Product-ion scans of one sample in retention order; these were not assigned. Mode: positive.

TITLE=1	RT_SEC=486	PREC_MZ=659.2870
# m/z  Relative
101.067  7
155.010  9
323.184  15
387.247  7
415.167  7
434.191  7
527.308  8
590.271  7
639.318  11
659.289  100
END

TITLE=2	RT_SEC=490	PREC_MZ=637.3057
# m/z  Relative
337.017  5
393.085  16
394.093  6
525.180  36
526.183  12
527.184  4
581.245  100
582.246  28
583.246  14
637.304  31
END

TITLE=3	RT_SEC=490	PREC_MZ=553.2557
# m/z  Relative
119.088  7
133.083  11
223.069  4
270.320  4
321.247  5
323.218  4
386.302  4
407.917  5
419.182  8
553.258  100
END

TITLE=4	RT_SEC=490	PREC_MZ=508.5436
# m/z  Relative
125.002  7
149.133  8
253.135  7
254.281  12
256.252  8
282.311  8
354.372  8
426.414  8
492.546  8
508.543  100
END

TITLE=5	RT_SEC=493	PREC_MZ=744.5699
# m/z  Relative
104.111  5
142.029  4
177.108  3
184.072  100
185.080  3
204.084  5
603.536  13
605.552  12
606.552  4
656.614  3
END

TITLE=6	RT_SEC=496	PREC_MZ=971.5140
# m/z  Relative
274.092  8
333.274  8
335.219  100
335.249  10
336.221  19
337.102  15
339.254  12
637.309  14
659.288  20
968.679  16
END

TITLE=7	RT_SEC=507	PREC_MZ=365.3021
# m/z  Relative
124.999  32
144.064  11
149.019  12
151.113  14
184.072  100
229.122  12
233.086  11
264.267  65
265.273  15
322.339  11
END

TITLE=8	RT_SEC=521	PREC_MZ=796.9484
# m/z  Relative
138.053  22
184.073  100
185.075  33
204.084  29
366.138  56
508.537  20
520.513  22
521.506  20
731.242  19
794.615  22
END

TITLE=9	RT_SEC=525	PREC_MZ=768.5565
# m/z  Relative
164.006  6
184.072  100
185.074  10
204.082  5
341.302  8
342.307  6
508.544  5
627.531  22
628.537  7
629.547  6
END

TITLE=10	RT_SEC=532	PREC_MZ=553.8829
# m/z  Relative
115.115  50
142.938  49
157.102  36
173.152  83
231.194  56
236.124  57
270.278  32
551.355  52
552.358  45
553.884  100
END

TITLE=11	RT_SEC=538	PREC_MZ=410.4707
# m/z  Relative
102.093  8
106.061  8
111.119  12
165.166  8
169.080  8
186.079  8
214.252  7
256.000  8
276.166  7
410.471  100
END

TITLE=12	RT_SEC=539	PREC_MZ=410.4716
# m/z  Relative
122.054  11
145.101  11
180.124  12
184.072  15
191.138  10
214.253  9
236.180  10
264.270  16
352.404  10
410.473  100
END

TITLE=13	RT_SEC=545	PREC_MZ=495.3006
# m/z  Relative
172.113  10
184.062  15
221.078  13
241.223  10
244.268  10
272.295  10
282.310  14
341.177  10
492.561  10
495.299  100
END

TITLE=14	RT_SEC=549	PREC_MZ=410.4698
# m/z  Relative
109.103  10
111.121  4
147.114  4
171.005  4
189.014  9
247.122  4
270.324  4
347.336  4
408.282  4
410.471  100
END

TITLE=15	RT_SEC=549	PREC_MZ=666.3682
# m/z  Relative
263.231  19
279.115  21
335.180  23
337.272  100
509.187  19
565.247  35
566.246  21
599.498  33
617.512  33
621.308  82
END

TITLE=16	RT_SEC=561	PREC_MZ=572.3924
# m/z  Relative
164.920  15
248.127  35
266.136  43
267.138  13
400.243  12
401.251  11
460.264  31
512.370  14
513.378  12
572.392  100
END

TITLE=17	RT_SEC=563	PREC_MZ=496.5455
# m/z  Relative
142.046  9
240.266  12
254.281  16
258.275  15
268.293  19
282.317  19
289.325  8
478.531  22
481.292  8
496.546  100
END

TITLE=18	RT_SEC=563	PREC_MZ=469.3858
# m/z  Relative
109.102  16
137.130  8
170.102  7
179.032  9
184.081  10
235.240  7
241.269  7
323.300  7
406.441  7
469.385  100
END

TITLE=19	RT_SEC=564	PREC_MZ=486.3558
# m/z  Relative
119.090  4
125.124  5
194.119  5
244.094  5
262.104  16
374.227  56
375.233  25
423.387  5
484.293  6
486.357  100
END

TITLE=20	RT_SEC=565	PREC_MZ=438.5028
# m/z  Relative
127.037  2
130.082  2
147.113  2
149.133  2
175.154  2
214.255  4
215.259  2
243.291  2
244.290  2
438.503  100
END

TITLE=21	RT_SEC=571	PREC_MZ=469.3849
# m/z  Relative
105.067  4
135.113  5
137.130  4
152.147  10
153.056  5
241.211  5
323.354  4
325.165  5
467.300  4
469.385  100
END

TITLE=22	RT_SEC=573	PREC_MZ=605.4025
# m/z  Relative
225.074  31
226.085  11
322.163  36
434.291  13
435.284  13
491.238  12
545.379  14
603.377  13
603.425  9
605.403  100
END

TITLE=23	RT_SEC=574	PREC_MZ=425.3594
# m/z  Relative
91.056  9
105.069  8
107.081  9
111.082  10
119.086  9
137.100  10
149.133  10
226.140  8
283.110  8
425.360  100
END

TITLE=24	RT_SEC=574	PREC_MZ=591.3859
# m/z  Relative
104.108  20
138.056  12
195.067  12
211.058  10
213.073  31
230.067  12
480.256  11
481.282  11
589.438  16
591.385  100
END

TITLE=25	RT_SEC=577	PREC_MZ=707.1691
# m/z  Relative
184.073  100
299.062  8
356.067  6
358.073  7
374.109  7
430.095  6
431.090  7
704.553  11
705.553  8
707.167  19
END

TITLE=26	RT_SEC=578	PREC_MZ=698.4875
# m/z  Relative
115.113  33
173.153  100
185.133  87
186.120  38
214.154  66
231.193  31
321.149  31
339.289  31
445.117  34
698.490  40
END

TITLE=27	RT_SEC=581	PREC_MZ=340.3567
# m/z  Relative
88.077  9
89.079  11
98.064  12
113.058  11
124.995  10
135.041  9
264.266  9
284.292  10
338.338  21
340.355  100
END

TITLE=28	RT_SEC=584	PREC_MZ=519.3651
# m/z  Relative
138.061  10
181.136  12
184.067  10
270.317  9
295.114  14
345.175  9
407.237  66
472.388  9
517.380  12
519.367  100
END

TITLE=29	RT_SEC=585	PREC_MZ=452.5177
# m/z  Relative
120.053  5
151.150  4
177.090  3
177.129  4
228.265  4
315.145  4
380.346  4
390.257  4
450.502  4
452.518  100
END

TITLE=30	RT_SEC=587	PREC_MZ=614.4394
# m/z  Relative
138.065  11
180.094  12
207.067  11
259.213  12
495.357  11
502.307  23
503.323  15
555.378  16
612.626  21
614.440  100
END

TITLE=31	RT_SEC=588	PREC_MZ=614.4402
# m/z  Relative
99.086  20
121.101  15
179.095  16
225.042  24
255.236  16
299.052  17
415.204  16
521.505  16
612.660  18
614.435  100
END

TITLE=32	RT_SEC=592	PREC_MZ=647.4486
# m/z  Relative
252.264  10
253.272  10
264.268  100
265.270  21
266.274  14
282.276  11
283.280  9
587.418  9
644.596  19
647.451  52
END

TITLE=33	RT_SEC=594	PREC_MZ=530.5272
# m/z  Relative
121.103  5
139.074  5
180.185  5
181.083  5
280.198  6
289.220  5
473.362  6
528.227  5
528.547  6
530.526  100
END

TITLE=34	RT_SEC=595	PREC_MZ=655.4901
# m/z  Relative
252.265  19
264.268  67
265.273  17
282.281  15
283.280  17
321.231  13
322.241  11
616.601  14
653.486  12
655.493  100
END

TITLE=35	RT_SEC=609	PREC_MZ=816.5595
# m/z  Relative
184.073  100
185.076  18
186.080  10
207.997  6
217.112  5
293.172  6
379.175  6
466.535  11
756.548  5
816.568  10
END

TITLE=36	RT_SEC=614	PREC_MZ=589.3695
# m/z  Relative
111.097  21
167.108  18
349.225  25
355.287  16
356.289  26
377.264  36
466.542  34
521.381  100
522.391  39
587.424  19
END

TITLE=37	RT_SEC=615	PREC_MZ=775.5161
# m/z  Relative
115.113  21
117.092  12
124.088  18
173.155  33
174.153  17
184.073  100
466.534  14
467.536  15
657.501  13
775.519  46
END

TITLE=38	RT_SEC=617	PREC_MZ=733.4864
# m/z  Relative
184.072  100
185.074  9
186.079  5
279.086  6
339.287  5
353.164  5
466.533  11
730.519  11
731.501  5
733.485  29
END

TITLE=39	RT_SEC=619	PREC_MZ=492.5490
# m/z  Relative
97.106  17
187.034  19
212.213  15
231.127  15
237.235  15
254.283  30
268.294  20
280.248  17
490.535  18
492.548  100
END

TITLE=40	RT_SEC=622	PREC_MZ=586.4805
# m/z  Relative
97.102  11
237.226  11
265.061  11
286.303  12
299.149  11
355.274  12
405.256  12
521.378  21
584.596  12
586.483  100
END

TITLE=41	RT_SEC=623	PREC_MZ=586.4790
# m/z  Relative
120.064  8
129.066  8
177.106  9
179.061  8
197.173  10
222.995  10
469.442  11
516.411  8
537.418  8
586.478  100
END

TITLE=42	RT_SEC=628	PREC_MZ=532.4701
# m/z  Relative
124.088  13
147.070  13
173.155  14
223.137  14
301.143  12
312.318  14
332.139  13
350.262  13
436.220  14
532.470  100
END

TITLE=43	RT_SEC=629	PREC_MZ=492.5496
# m/z  Relative
148.980  10
149.136  9
254.283  13
264.261  10
268.303  9
269.137  9
282.318  9
381.258  35
382.260  16
492.550  100
END

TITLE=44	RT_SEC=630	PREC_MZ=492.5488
# m/z  Relative
236.244  7
269.133  15
328.252  9
381.257  31
382.258  17
444.362  7
478.534  10
490.495  7
490.524  14
492.549  100
END

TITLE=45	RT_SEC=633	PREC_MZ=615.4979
# m/z  Relative
125.135  5
166.098  4
176.068  4
308.306  5
309.298  6
317.242  5
321.240  55
322.244  6
613.507  4
615.498  100
END

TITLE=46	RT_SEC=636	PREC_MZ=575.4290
# m/z  Relative
127.068  6
195.230  3
251.164  3
351.177  5
447.367  4
463.305  31
464.311  5
465.311  4
515.409  3
575.429  100
END

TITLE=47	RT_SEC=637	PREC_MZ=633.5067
# m/z  Relative
149.098  6
245.229  6
264.278  8
265.241  8
295.280  6
321.244  6
377.266  6
501.816  6
571.544  6
633.507  100
END

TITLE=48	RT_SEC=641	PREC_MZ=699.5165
# m/z  Relative
164.016  18
184.070  23
286.312  17
339.292  19
355.073  41
458.464  17
633.500  22
634.513  20
639.495  19
699.513  100
END

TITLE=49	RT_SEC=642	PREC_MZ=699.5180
# m/z  Relative
144.110  13
184.082  15
209.080  11
339.285  23
359.022  15
363.249  20
638.435  13
638.464  15
639.495  27
699.517  100
END

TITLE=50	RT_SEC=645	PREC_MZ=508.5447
# m/z  Relative
226.251  14
254.290  12
268.298  11
284.296  13
286.310  9
287.179  23
469.376  14
491.537  14
506.563  9
508.548  100
END

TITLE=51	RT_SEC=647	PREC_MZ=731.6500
# m/z  Relative
127.151  6
184.073  100
185.076  21
193.191  7
205.055  9
339.293  9
641.560  6
669.711  7
729.597  23
731.645  30
END

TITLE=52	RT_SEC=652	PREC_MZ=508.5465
# m/z  Relative
250.250  14
254.248  23
254.280  29
287.174  14
455.435  14
469.379  15
490.540  16
506.354  14
506.569  20
508.545  100
END

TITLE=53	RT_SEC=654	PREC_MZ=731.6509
# m/z  Relative
175.151  18
184.072  100
289.025  14
294.313  17
327.270  13
366.233  14
641.414  14
729.608  16
729.639  23
731.652  48
END

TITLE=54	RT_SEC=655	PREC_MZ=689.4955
# m/z  Relative
151.121  15
241.073  18
303.161  14
309.272  13
311.290  14
335.225  16
577.365  31
687.509  16
687.672  13
689.493  100
END

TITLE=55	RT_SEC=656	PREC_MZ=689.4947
# m/z  Relative
149.094  16
169.046  18
231.218  15
239.049  14
241.067  14
297.127  14
377.410  13
687.564  22
687.612  15
689.498  100
END

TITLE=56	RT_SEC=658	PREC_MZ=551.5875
# m/z  Relative
254.283  31
268.299  22
282.312  50
296.333  18
439.377  17
492.548  100
493.553  44
494.561  17
549.411  20
551.589  25
END

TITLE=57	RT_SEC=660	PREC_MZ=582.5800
# m/z  Relative
124.092  15
254.282  19
282.320  25
298.307  27
299.312  27
311.297  56
372.343  15
520.575  15
521.584  24
582.581  100
END

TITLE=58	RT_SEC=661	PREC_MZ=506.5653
# m/z  Relative
124.088  10
248.239  9
254.241  9
256.302  9
270.278  14
280.258  9
284.296  16
469.376  9
504.535  10
506.565  100
END

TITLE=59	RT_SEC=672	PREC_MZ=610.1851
# m/z  Relative
207.033  16
221.084  27
239.096  31
281.054  17
285.008  31
299.061  34
355.068  100
356.068  30
357.065  15
419.000  33
END

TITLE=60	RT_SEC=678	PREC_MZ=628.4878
# m/z  Relative
151.040  14
271.233  14
423.198  14
481.287  14
494.559  16
520.512  16
560.498  100
561.511  25
571.539  13
626.659  16
END

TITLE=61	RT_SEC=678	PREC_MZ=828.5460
# m/z  Relative
107.060  4
124.086  10
162.101  4
163.123  5
164.116  6
165.111  12
166.097  100
167.098  14
168.112  4
226.946  4
END

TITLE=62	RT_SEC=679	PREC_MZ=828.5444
# m/z  Relative
124.086  22
148.086  4
163.100  4
163.122  4
164.112  5
165.111  31
166.097  100
167.099  11
168.112  12
325.085  6
END

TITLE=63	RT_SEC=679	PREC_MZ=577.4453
# m/z  Relative
296.328  18
383.310  63
384.320  19
405.289  24
517.451  20
520.584  100
521.592  48
536.576  27
575.511  17
577.439  54
END

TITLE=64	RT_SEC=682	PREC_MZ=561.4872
# m/z  Relative
162.997  3
281.296  3
319.214  4
518.999  4
558.456  3
558.564  5
559.402  4
559.478  8
559.563  4
561.485  100
END

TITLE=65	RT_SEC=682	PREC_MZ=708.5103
# m/z  Relative
551.329  53
552.327  21
607.390  100
608.396  30
609.394  21
639.500  64
640.505  30
663.453  81
664.458  39
687.473  33
END

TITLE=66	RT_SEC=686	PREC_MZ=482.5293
# m/z  Relative
172.123  13
191.180  14
206.165  14
223.090  13
254.286  31
256.263  17
344.247  14
464.513  15
480.552  100
482.534  62
END

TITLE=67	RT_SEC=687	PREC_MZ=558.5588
# m/z  Relative
98.096  16
187.076  13
193.163  12
271.194  13
273.215  12
283.261  12
496.594  12
501.434  13
555.477  12
558.554  100
END

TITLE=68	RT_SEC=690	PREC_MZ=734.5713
# m/z  Relative
184.073  100
185.075  10
219.120  13
315.732  10
672.863  12
731.587  15
731.643  13
731.726  12
732.663  13
734.565  13
END

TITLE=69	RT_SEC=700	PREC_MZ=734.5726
# m/z  Relative
184.072  100
185.075  22
241.104  10
259.249  10
309.267  12
671.531  9
731.530  11
731.644  16
732.580  10
732.656  14
END

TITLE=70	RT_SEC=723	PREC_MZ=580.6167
# m/z  Relative
99.047  12
111.117  14
254.281  20
282.311  41
286.311  13
450.443  13
497.248  13
520.580  100
521.591  40
522.547  12
END

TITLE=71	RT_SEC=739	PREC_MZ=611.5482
# m/z  Relative
113.056  10
119.088  10
144.077  9
148.983  11
213.246  9
231.100  8
264.274  10
283.312  14
334.189  9
611.552  100
END

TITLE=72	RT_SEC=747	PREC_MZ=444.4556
# m/z  Relative
219.058  12
223.196  10
237.107  11
240.128  10
249.025  12
260.126  9
401.339  13
403.253  12
409.162  10
444.455  100
END

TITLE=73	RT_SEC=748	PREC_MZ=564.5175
# m/z  Relative
236.232  25
252.266  25
264.267  100
265.271  31
282.277  61
282.312  32
285.198  32
522.553  24
548.574  27
564.516  69
END

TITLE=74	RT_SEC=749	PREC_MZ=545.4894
# m/z  Relative
109.079  3
118.088  3
264.272  4
339.072  3
432.393  4
499.489  3
524.592  5
543.483  4
543.550  3
545.488  100
END

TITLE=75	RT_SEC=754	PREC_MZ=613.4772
# m/z  Relative
94.065  8
135.120  9
149.138  9
384.288  9
500.392  9
545.489  100
546.494  56
547.497  13
611.545  34
611.627  14
END

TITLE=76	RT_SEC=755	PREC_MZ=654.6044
# m/z  Relative
130.156  12
132.102  100
165.164  7
185.158  6
245.227  13
264.266  7
265.273  7
337.237  6
493.563  7
635.406  7
END

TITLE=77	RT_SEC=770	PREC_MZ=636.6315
# m/z  Relative
172.089  17
224.229  15
250.252  19
252.259  27
264.268  100
265.267  21
282.280  40
310.285  15
340.311  16
634.616  15
END

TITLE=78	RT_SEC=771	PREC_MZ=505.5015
# m/z  Relative
124.085  65
151.116  56
240.280  56
257.278  58
258.283  55
321.095  55
329.225  50
466.499  62
503.180  54
503.344  100
END

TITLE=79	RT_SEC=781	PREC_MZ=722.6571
# m/z  Relative
216.915  14
267.130  14
313.299  13
316.304  14
522.604  13
543.539  13
608.521  13
720.524  12
720.612  14
722.657  100
END

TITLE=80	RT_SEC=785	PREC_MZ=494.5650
# m/z  Relative
108.079  10
123.042  13
149.016  9
217.068  11
254.280  10
282.313  12
283.281  9
309.142  9
311.223  10
494.564  100
END

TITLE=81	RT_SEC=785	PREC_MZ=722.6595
# m/z  Relative
95.085  15
164.008  15
264.862  22
286.300  16
510.561  16
522.594  17
603.570  15
685.445  18
719.602  18
722.658  100
END

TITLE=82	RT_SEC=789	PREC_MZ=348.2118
# m/z  Relative
124.087  16
148.087  42
191.132  9
206.139  39
207.138  18
230.139  100
231.141  26
248.147  18
277.138  10
346.362  9
END

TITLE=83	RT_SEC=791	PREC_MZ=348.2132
# m/z  Relative
98.099  8
148.086  62
189.111  14
190.108  6
190.141  8
206.142  14
207.126  10
230.140  100
231.139  18
248.148  25
END

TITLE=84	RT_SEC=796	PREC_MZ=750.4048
# m/z  Relative
104.103  5
184.072  100
185.077  8
264.264  5
361.275  8
606.555  4
709.379  21
710.382  14
711.384  13
712.397  6
END

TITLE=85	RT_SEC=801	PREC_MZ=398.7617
# m/z  Relative
319.191  51
320.201  9
321.211  13
331.212  13
337.203  100
339.218  27
340.227  17
355.214  16
357.244  16
357.752  15
END

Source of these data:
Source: Homo sapiens
MS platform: maXis
Clinical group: cystic fibrosis
Material: cystic fibrosis sputum
Treatment: uncultured sputum
Data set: WinCF pH Experiment Dec 2015
Repository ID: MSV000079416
